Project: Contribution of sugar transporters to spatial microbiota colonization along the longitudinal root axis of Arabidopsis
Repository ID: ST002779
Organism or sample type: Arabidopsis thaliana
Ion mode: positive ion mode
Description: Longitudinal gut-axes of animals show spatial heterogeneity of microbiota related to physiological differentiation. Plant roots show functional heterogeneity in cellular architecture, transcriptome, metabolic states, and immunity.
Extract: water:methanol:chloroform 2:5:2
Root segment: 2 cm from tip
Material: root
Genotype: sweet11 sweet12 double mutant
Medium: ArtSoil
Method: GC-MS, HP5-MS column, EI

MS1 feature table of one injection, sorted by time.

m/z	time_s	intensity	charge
72.0	1206	2.2e3	-
469.3	1206	2.2e3	1
228.1	1206	2.1e3	-
123.1	1206	2.1e3	-
170.0	1206	1.9e3	-
201.1	1206	1.0e4	1
129.0	1206	7.9e3	-
117.0	1206	7.8e3	-
85.1	1206	4.2e3	-
112.1	1206	3.2e3	-
169.1	1206	3.1e3	-
81.0	1206	2.9e3	-
297.2	1206	2.5e3	1
171.0	1206	2.0e3	-
329.2	1207	6.9e3	-
83.0	1207	5.6e3	-
247.1	1207	3.6e3	-
229.1	1207	2.7e3	-
386.2	1207	2.2e3	1
204.1	1207	1.1e4	-
185.1	1207	5.4e3	1
91.0	1207	2.9e3	-
99.0	1207	2.3e3	-
367.3	1207	2.1e3	1
156.0	1207	3.1e3	-
203.0	1211	2.4e3	-
221.0	1220	5.2e3	1
295.1	1220	2.3e3	-
356.1	1226	4.3e3	1
361.1	1227	2.9e3	-
399.3	1228	5.4e3	1
377.0	1228	2.7e3	1
315.0	1228	2.2e3	-
243.1	1231	2.7e3	-
361.1	1231	7.0e3	1
242.1	1231	5.0e3	-
314.1	1231	3.8e3	-
313.0	1232	2.3e3	-
218.1	1232	1.3e4	-
389.1	1232	1.0e4	-
